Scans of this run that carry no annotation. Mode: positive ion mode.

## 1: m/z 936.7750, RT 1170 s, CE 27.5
top, >50% | 91.9545 91.9479
high, 15-50% | 767.3539 529.5609 420.4229 336.8437 136.1427

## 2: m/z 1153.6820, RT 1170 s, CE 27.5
top, >50% | 158.9648 91.9517 90.9769
high, 15-50% | 949.7312 226.9523
mid, 4-15% | 475.2608 279.0708 206.2046 143.0998 101.0860

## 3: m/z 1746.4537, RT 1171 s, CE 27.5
top, >50% | 837.0602 447.6391 359.1141 303.7956 221.7325 203.1777 137.0246

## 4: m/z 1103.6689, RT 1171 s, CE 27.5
top, >50% | 158.9648 90.9770
high, 15-50% | 899.7107 849.8634 341.2741 293.0174 237.0771 226.9525 164.8552 142.9151 122.1396 91.9540 91.9480 87.8860

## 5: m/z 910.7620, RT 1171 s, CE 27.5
top, >50% | 91.9502
high, 15-50% | 401.7298 396.1463 222.2146 210.8993 157.0993 96.8697 92.9876

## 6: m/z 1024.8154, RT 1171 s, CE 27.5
top, >50% | 91.9499
high, 15-50% | 343.7198 153.0043 136.2882 96.1818 94.5665 84.4838 79.4025

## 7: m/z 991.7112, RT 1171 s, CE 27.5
top, >50% | 91.9528
high, 15-50% | 321.9175 228.1088 105.0196

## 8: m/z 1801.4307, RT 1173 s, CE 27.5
top, >50% | 950.7350 949.7292 923.7132 873.6957
high, 15-50% | 924.7234 900.7195 899.7142 874.7084 667.4691 645.4893 595.4664
mid, 4-15% | 918.7960 621.4896 573.4874 301.3658 289.6277 287.0636 249.1429 183.3186 175.1319

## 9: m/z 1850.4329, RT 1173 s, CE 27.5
top, >50% | 999.7399 973.7361 949.7246
high, 15-50% | 923.7103 799.5972 645.4858 595.4752 291.1703 281.9364 258.9506 256.8373 182.1619
mid, 4-15% | 165.0681 146.2761

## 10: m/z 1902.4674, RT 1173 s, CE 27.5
top, >50% | 999.7405 975.7455 973.7341 949.7335 671.5089
high, 15-50% | 1001.7446 950.7361 844.6977 780.2365 647.5013 591.4627 352.2737 305.8932 285.8703 279.3075 264.5744 185.2051 170.0560 136.2431
mid, 4-15% | 139.6544 132.5933

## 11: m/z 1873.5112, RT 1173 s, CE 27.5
top, >50% | 1296.4677 1160.4613 894.8923 728.3474 561.4532 517.2279 499.7720 454.4350 263.0503 224.0876 214.6971 171.1169 170.3333 133.1009
high, 15-50% | 156.7055 144.1877

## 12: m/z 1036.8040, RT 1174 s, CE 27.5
top, >50% | 91.9532
high, 15-50% | 582.2134 364.0804 283.2800 282.2614 139.8359

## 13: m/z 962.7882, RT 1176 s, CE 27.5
top, >50% | 91.9522
high, 15-50% | 273.1891 268.2229 194.9734 81.0706

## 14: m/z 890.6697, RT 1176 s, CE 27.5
top, >50% | 91.9497
high, 15-50% | 718.2126 533.6740 472.4479 296.9538 125.9032 119.0864 83.0859 81.0700

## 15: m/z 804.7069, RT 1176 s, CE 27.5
top, >50% | 522.5222 91.9528
high, 15-50% | 768.1841 575.5081 367.3011 284.2958 184.0751 109.1014 95.0858 67.0546

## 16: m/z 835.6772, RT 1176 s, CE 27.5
top, >50% | 91.9531
high, 15-50% | 464.0707 184.0746 112.1040 76.0517

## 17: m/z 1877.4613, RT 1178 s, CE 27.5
top, >50% | 973.7321 925.7300
high, 15-50% | 975.7269 974.7701 645.4893 565.2695 491.8391 337.2747 292.2817 284.1465 177.4082 145.3239

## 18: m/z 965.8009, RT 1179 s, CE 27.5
top, >50% | 534.9630 91.9534
high, 15-50% | 770.6606 512.3751 216.0287 91.9486 75.9591

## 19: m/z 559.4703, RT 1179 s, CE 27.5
top, >50% | 121.1017 93.0704 83.0855 81.0702

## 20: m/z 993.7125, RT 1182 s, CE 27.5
top, >50% | 925.7259
high, 15-50% | 645.4863 91.9499
mid, 4-15% | 688.0300 621.4836 579.0087 314.1880 273.2501 201.9282 93.0701

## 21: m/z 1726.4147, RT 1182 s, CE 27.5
top, >50% | 926.7302 925.7235
high, 15-50% | 900.7172 899.7185 850.7033 823.6812 645.4913
mid, 4-15% | 824.6863 646.4968 621.4847 595.4688 381.7781 302.9023 251.1667 217.6327

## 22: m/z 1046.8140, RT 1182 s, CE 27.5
top, >50% | 310.3116 131.0863 117.0701 107.0858 105.0705 95.0860 93.0705 91.9537 91.0548 81.0701
high, 15-50% | 486.1794 365.6790 245.0250 133.1026 119.0861 91.9490 83.0856 79.8817

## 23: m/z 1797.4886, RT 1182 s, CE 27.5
top, >50% | 1065.5914 599.5060
high, 15-50% | 1217.8872 901.7845 817.0533 387.2871 214.6254 212.9424 203.1804 199.1445 180.7212 161.1335 159.3279 138.7333 125.5501

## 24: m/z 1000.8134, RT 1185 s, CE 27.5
top, >50% | 91.9527
high, 15-50% | 856.2740 523.9210 425.5208 148.1210 133.1002 81.0700

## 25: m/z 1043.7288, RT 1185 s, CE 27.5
top, >50% | 975.7455
high, 15-50% | 91.9495
mid, 4-15% | 763.5588 711.4331 678.0872 671.5025 647.4969 647.3607 630.5137 422.4561 351.2304 340.1108 214.9536 103.8745 80.9479

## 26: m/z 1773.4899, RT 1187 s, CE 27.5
top, >50% | 599.5060 573.4881
high, 15-50% | 623.5038 601.5206 600.5107 574.4919 339.2900 337.2759 263.2383 201.1647 135.1169 133.1012 131.0857
mid, 4-15% | 1644.7882 1508.4242 670.2621 602.5345 338.2816 203.1797 163.1483 149.1325 147.1171

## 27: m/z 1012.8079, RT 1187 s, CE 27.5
top, >50% | 91.9543 91.9478
high, 15-50% | 375.3864 316.6693 212.9782

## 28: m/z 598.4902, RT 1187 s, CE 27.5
top, >50% | 95.0861 91.9519
high, 15-50% | 551.3061 508.4868 449.9243 384.2675 345.1000 96.9803 81.0702 67.0544 57.0703 51.8938

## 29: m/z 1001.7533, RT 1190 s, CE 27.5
top, >50% | 1001.7568
high, 15-50% | 673.5165 91.9532
mid, 4-15% | 824.3658 671.4992 651.5336 619.3279 506.9396 351.2296 319.1845 189.9914 121.1015 120.9569 95.0855 91.9478 79.0554

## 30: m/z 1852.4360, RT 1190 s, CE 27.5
top, >50% | 600.5125 599.5075
high, 15-50% | 975.7535 903.7376 901.7440 899.7109 885.9349 873.4550 626.5300 339.2921 337.2756 147.1174
mid, 4-15% | 599.1138 366.0459 281.3209 201.1651 161.1327 151.1486 143.0863 135.1169 133.1017 131.0858

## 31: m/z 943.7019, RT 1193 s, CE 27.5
top, >50% | 875.7073 91.9501
high, 15-50% | 895.6326 659.5842 206.2139 192.9415 182.8838 73.9370

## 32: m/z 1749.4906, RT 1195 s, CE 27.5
top, >50% | 599.5054
high, 15-50% | 600.5084 597.4892 575.5070 573.4892
mid, 4-15% | 601.5204 598.4937 576.5123 574.4932 571.4781 337.2741 263.2377 261.2223 245.2273 163.1482 161.1326 149.1328 147.1173 135.1171 133.1018 123.1172 121.1017

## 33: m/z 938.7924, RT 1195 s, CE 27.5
top, >50% | 91.9515
high, 15-50% | 370.1129 323.5271 228.4829 133.1016 98.1436 85.2834 84.6955 71.7087

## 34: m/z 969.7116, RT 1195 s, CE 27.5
top, >50% | 901.7292
high, 15-50% | 621.4886
mid, 4-15% | 599.5072 95.0860 91.9543 67.0547
low, <4% | 901.9056 623.4987 619.4708 493.3670 184.0744 135.1177 123.1178 93.0702 91.9482 90.9770 81.0703

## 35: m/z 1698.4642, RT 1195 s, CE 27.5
top, >50% | 927.8768 811.7772 748.1201 600.5144 599.5084 575.5105
high, 15-50% | 470.9617 414.6906 331.4833 308.4437 225.8321 188.7356 157.6550 133.1216

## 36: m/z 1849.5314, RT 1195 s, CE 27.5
top, >50% | 902.7318 901.7283
high, 15-50% | 621.4906
mid, 4-15% | 647.5180 623.5071 601.5230 599.5098 575.5061 542.1035 539.0657 479.9326 327.5514
low, <4% | 238.9187 219.0843 147.4884 133.1015

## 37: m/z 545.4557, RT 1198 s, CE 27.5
top, >50% | 91.9500
high, 15-50% | 306.2023 293.1944 274.2784 246.1442 217.1678 163.9090 147.8115 70.1041 57.0704 54.9248

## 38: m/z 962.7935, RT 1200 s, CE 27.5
top, >50% | 91.9507
high, 15-50% | 682.9630 329.1550 272.7130 260.8173 258.1706 102.9338

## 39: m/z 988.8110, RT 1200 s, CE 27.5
top, >50% | 91.9492
high, 15-50% | 733.7830 533.0024 460.7288 295.8409 292.9650 105.0596 81.0774

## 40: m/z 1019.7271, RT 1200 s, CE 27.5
top, >50% | 951.7452
high, 15-50% | 91.9513
mid, 4-15% | 671.5029 669.4852 647.5027 625.5206 623.5027 601.5201 560.2704 351.2280 318.1878 182.8354 103.9828 75.9377

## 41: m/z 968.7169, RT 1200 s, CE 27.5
top, >50% | 785.6925 649.0675 477.7662 327.1183 261.1610 247.1671 183.1159 177.9778 149.0249 91.9546 91.9489

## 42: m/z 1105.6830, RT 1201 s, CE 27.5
top, >50% | 158.9643 91.9509 90.9770
high, 15-50% | 226.9519
mid, 4-15% | 901.7197 723.8707 550.4011 345.0674 336.7437 245.0944

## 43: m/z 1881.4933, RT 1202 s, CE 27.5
top, >50% | 951.7449
high, 15-50% | 952.7481
mid, 4-15% | 1001.7635 978.7628 977.7598 925.7333 671.5042 669.4864 649.5281 647.5085 623.5019 601.5233 351.2282
low, <4% | 1182.1337 1170.8604 965.0123 951.6054 856.0774 685.9985 670.4937 597.4836 554.8242

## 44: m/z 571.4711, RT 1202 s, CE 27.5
top, >50% | 121.1017 95.0860 91.9531 81.0702
high, 15-50% | 398.1653 240.9927 224.9425 119.9054 109.1020 79.0543 67.0547

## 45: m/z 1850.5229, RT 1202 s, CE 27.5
top, >50% | 601.5197 575.5051
high, 15-50% | 649.5245 647.5046 623.5056 576.5110 161.1328 133.1009 131.0856
mid, 4-15% | 602.5209 339.2901 337.2761 313.2751 293.2264 263.2372 203.1796 173.1326 159.1171 149.1325 147.1172 145.1010 135.1166

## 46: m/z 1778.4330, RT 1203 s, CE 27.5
top, >50% | 925.7293
high, 15-50% | 875.7136 597.4884
mid, 4-15% | 669.4896 645.4893 619.4711 602.5247 601.5205 600.5078 599.5062 598.4948 575.5011
low, <4% | 951.7394 626.5228 623.5021 603.5312 595.4732 576.5064 573.4943 351.2334 133.1010 123.1167

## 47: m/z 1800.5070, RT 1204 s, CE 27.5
top, >50% | 601.5203 575.5049
high, 15-50% | 647.5090 623.5059 602.5271 599.5060 597.4905 576.5089 339.2905 313.2744 263.2377 135.1166 133.1012
mid, 4-15% | 1662.9172 649.5235 624.5087 600.5139 337.2752 163.1487 161.1324 157.1002 149.1326

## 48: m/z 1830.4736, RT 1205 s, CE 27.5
top, >50% | 952.7469 951.7444 926.7310 925.7286 901.7293
high, 15-50% | 977.7593 928.7399 927.7456 902.7292 669.4894 647.5040 623.5015
mid, 4-15% | 978.7634 671.5035 670.4928 645.4890 624.5093 621.4890 601.5206 597.4890 575.5065 351.2311

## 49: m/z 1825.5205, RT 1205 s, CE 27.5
top, >50% | 601.5210 599.5087 575.5062
high, 15-50% | 647.5116 625.5232 623.5082 602.5215 600.5089 597.4907 576.5106 339.2901 337.2741 203.1794 175.1482 135.1169 133.1011 131.0854
mid, 4-15% | 649.5222 648.5099 311.2375 269.2270 265.2533

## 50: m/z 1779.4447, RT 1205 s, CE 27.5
top, >50% | 926.7310 925.7288
high, 15-50% | 876.7142 875.7116 669.4844 597.4852
mid, 4-15% | 1513.5953 925.9151 901.7297 670.4950 647.5103 646.4927 645.4898 619.4761 601.5120 600.5110 599.5006 598.4915 576.5018 575.5041 351.2320
low, <4% | 926.9057

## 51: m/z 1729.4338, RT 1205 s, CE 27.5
top, >50% | 876.7162 875.7130
mid, 4-15% | 901.7421 849.6968 619.4715 597.4872 595.4720 575.5105 573.4916
low, <4% | 977.0729 865.6839 598.4876 530.1071 344.0797 318.4568 207.8767 187.2398

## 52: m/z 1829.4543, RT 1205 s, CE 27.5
top, >50% | 926.7331 925.7296
high, 15-50% | 669.4865 575.5075
mid, 4-15% | 1505.5670 670.4898 647.5078 645.4835 601.5189 599.5085 597.4926 576.5073 389.2347 351.2317 161.1332
low, <4% | 348.1643 245.2247 205.2179 202.1647 166.8081 135.1167 131.0856

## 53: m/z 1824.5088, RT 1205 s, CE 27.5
top, >50% | 575.5106
high, 15-50% | 1546.0095 873.9210 728.6236 647.5081 623.5071 576.5123 378.7463
mid, 4-15% | 226.9525 171.1165 147.1160

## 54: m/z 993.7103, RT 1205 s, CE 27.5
top, >50% | 925.7261 91.9541
high, 15-50% | 645.4811 91.9477
mid, 4-15% | 743.1916 597.4862 302.8654 193.8471 144.1100 104.8959

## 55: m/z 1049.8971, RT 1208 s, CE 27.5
top, >50% | 184.0739
mid, 4-15% | 86.0966
low, <4% | 310.3114 264.2698 125.0006 91.9543 91.9484

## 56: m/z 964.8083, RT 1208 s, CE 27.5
top, >50% | 91.9498
high, 15-50% | 91.9558
mid, 4-15% | 169.8674 138.1184 102.0231

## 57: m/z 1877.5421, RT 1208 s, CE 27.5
top, >50% | 1618.8448 962.7986 651.5456 337.9203 327.8986 298.0565 269.9412 237.9376 236.0445 197.6368 192.1809 150.3369 133.1008
high, 15-50% | 146.3109 132.0515

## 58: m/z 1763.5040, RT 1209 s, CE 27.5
top, >50% | 601.5238 599.5085 575.5039 561.4942
high, 15-50% | 981.5515 760.0570 672.9267 535.6472 233.0228 143.1065 133.1012 124.7413 121.1016

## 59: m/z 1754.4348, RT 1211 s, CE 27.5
top, >50% | 901.7254 875.7086
high, 15-50% | 621.4930 597.4910
mid, 4-15% | 927.7389 602.5214 601.5206 576.5092 407.3416 328.5037 267.4959 180.3496 160.7797 155.6329 147.4774 147.0369 143.0072 133.3454 131.9066

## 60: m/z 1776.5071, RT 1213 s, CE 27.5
top, >50% | 575.5052
high, 15-50% | 623.5054 599.5046 576.5104 337.2746 313.2741 269.2276 203.1796
mid, 4-15% | 624.5068 601.5262 600.5079 287.2372 263.2384 239.2370 201.1638 175.1483 163.1486 149.1324 147.1168 133.1012 131.0855 123.1167

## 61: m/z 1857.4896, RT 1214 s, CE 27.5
top, >50% | 977.7648
high, 15-50% | 978.7570 952.7444 951.7488 927.7423 901.7261 673.5206 647.5062 645.4926
mid, 4-15% | 1793.6233 1305.6301 928.7386 902.7380 671.5067 649.5179 625.5203 621.4976 570.6017 322.2194 233.2894 218.0426 195.0821

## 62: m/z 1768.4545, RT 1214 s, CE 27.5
top, >50% | 927.7397 901.7321 863.7134
high, 15-50% | 785.7286 533.4211 532.9796 488.9811 353.9286 342.8871 226.4095 146.8856

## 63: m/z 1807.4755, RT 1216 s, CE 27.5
top, >50% | 928.7487 927.7443 901.7283
high, 15-50% | 902.7314 645.4872
mid, 4-15% | 978.7616 977.7657 951.7411 851.7172 649.5200 647.5020 646.4922 625.5233 624.5068 623.5035 621.4894 601.5217 597.4882 575.5057
low, <4% | 648.5125 599.5081 337.2737

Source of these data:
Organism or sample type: Mus musculus
Acquired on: Thermo Q Exactive Orbitrap
Study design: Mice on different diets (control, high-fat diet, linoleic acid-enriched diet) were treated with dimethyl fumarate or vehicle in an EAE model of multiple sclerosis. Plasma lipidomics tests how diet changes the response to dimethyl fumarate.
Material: blood plasma
Treatment: dimethyl fumarate
Medium: control diet
Run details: diet: ctrl; sample source: Plasma
Title: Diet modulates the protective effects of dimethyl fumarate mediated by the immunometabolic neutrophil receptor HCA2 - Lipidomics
